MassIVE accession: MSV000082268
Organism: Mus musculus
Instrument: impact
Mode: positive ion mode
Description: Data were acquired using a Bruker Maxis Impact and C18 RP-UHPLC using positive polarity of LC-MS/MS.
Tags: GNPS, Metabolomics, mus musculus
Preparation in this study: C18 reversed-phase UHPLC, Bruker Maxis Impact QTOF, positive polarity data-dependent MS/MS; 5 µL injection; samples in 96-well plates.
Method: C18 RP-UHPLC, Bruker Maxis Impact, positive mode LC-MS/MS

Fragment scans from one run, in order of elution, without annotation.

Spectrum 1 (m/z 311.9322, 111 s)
70.0674 14
72.0812 12
84.0817 27
129.1027 100
147.1115 17
149.0113 8
216.1323 10
240.1349 12
244.1674 20
297.1892 9

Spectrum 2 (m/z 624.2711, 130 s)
136.0755 20
157.0970 4
177.0871 5
185.0922 8
274.1399 33
275.1424 5
477.9907 4
540.0054 10
558.0155 3
622.0292 100

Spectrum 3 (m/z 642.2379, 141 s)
136.0746 22
185.0906 14
274.1385 62
296.1241 8
500.2119 10
530.2200 100
531.2233 18
584.2316 10
631.2012 69
632.2047 21

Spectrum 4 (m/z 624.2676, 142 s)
136.0749 43
157.0965 8
159.0759 5
177.0861 10
185.0912 16
187.0709 5
274.1386 61
275.1415 8
540.0040 10
622.0262 100

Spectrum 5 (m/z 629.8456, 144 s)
129.1014 100
130.1048 9
136.0748 25
200.1376 17
207.1125 11
240.1350 11
315.1650 7
512.7960 17
513.2928 8
629.8420 24

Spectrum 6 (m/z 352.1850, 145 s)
86.0963 45
123.0431 12
136.0746 100
143.1168 11
165.0535 56
171.1109 8
182.0799 83
183.0835 8
193.0959 31
239.1008 30

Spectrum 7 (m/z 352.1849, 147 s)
86.0964 48
123.0430 11
136.0746 100
137.0773 8
143.1167 9
147.0428 8
165.0535 55
182.0798 73
193.0958 28
239.1009 24

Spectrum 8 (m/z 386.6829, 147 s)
136.0747 77
157.0964 9
165.0534 20
182.0800 10
185.0934 11
209.1017 12
227.1123 100
228.1147 11
244.1386 63
379.2067 32

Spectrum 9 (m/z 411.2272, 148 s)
72.0813 29
86.0964 45
120.0786 36
129.1003 52
136.0737 75
185.1644 29
203.1004 74
211.1164 39
227.1104 100
357.2222 31

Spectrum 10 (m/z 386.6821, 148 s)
119.0481 10
123.0429 10
136.0744 76
165.0532 18
185.0930 11
209.1017 14
227.1120 100
228.1146 11
244.1383 56
379.2061 26

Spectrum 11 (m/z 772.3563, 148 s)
185.0907 2
227.1120 9
244.1387 6
366.1635 10
379.2061 2
390.1745 2
407.2003 3
529.2255 2
609.2943 6
772.3567 100

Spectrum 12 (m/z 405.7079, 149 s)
119.0481 13
120.0797 9
129.1014 16
130.0498 9
136.0744 100
137.0774 10
147.0419 10
147.0737 13
239.1483 9
244.1266 38

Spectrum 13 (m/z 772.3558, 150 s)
185.0903 3
227.1120 10
244.1381 6
366.1630 12
379.2075 3
407.2006 3
529.2236 2
609.2948 8
610.2974 2
772.3553 100

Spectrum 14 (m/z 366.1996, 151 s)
86.0961 68
123.0424 9
136.0743 76
157.1320 45
165.0530 58
182.0795 100
183.0827 9
185.1269 11
207.1107 7
253.1158 23

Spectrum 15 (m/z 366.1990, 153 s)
86.0960 73
123.0423 10
136.0740 81
157.1317 44
165.0530 56
182.0792 100
183.0824 8
185.1267 11
207.1104 7
253.1156 21

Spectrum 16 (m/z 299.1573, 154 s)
70.0652 6
103.0532 18
112.0855 8
120.0793 100
121.0823 9
157.1063 7
166.0839 4
185.1009 5
228.0992 5
287.1467 18

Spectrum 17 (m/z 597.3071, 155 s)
120.0793 8
276.1308 6
277.1157 7
287.1468 22
294.1411 4
304.1730 11
433.2148 9
450.2406 21
451.2434 5
597.3071 100

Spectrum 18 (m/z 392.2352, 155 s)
84.0437 28
128.0798 26
129.0639 34
129.1005 100
132.1003 43
169.1316 54
211.1158 32
239.1097 28
240.1314 42
268.1673 40

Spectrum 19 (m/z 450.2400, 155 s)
112.0853 20
120.0791 15
129.1006 15
157.1055 30
240.1421 22
276.1306 14
286.1474 23
303.1741 51
433.2149 33
450.2400 100

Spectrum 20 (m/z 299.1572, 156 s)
70.0651 6
84.0437 4
103.0529 18
112.0854 8
120.0790 100
121.0820 9
157.1060 6
185.1007 4
228.0986 4
287.1463 16

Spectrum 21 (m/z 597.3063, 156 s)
120.0791 8
276.1302 7
277.1149 7
287.1463 23
294.1406 4
304.1726 11
433.2139 9
450.2398 22
451.2430 5
597.3063 100

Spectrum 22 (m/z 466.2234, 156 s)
86.0956 16
136.0736 25
143.1157 100
165.0522 16
171.1103 34
182.0783 16
216.0624 32
237.0836 31
262.0673 39
279.0934 21

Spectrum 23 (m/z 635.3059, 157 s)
132.0743 44
228.1309 100
229.0897 44
243.1050 82
276.1306 43
277.1152 47
325.1460 43
342.1723 65
359.1986 52
408.1815 45

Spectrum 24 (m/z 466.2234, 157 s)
86.0956 19
136.0736 26
143.1156 100
165.0521 17
171.1103 32
182.0786 15
216.0623 33
237.0835 31
262.0672 37
279.0933 21

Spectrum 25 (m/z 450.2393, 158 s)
86.0949 25
120.0793 21
136.0746 25
143.1153 64
157.1057 31
171.1114 21
286.1452 29
303.1729 42
433.2134 31
450.2395 100

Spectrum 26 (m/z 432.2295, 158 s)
120.0788 30
129.1010 18
157.1064 12
185.0999 15
245.1244 13
287.1464 100
288.1489 16
304.1725 45
321.1998 14
404.2357 12

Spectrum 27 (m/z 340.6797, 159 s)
84.0803 15
103.0528 10
120.0790 100
121.0823 9
129.1001 60
130.1029 5
157.0591 4
209.0889 6
226.1155 9
244.1246 6

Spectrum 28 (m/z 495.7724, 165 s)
84.0799 12
86.0953 16
129.1000 39
136.0733 21
182.0781 44
197.1251 24
215.1356 100
216.1388 13
243.1298 26
253.1140 21

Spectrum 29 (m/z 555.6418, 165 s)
70.0648 7
110.0694 8
120.0786 16
129.0997 10
136.0731 27
226.1152 6
231.1198 10
245.1094 100
246.1130 12
283.1393 14

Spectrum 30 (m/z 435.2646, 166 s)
86.0956 11
175.1159 23
185.1000 10
253.1619 39
270.1881 9
271.1732 8
288.1984 100
289.2011 15
305.1559 33
435.2648 74
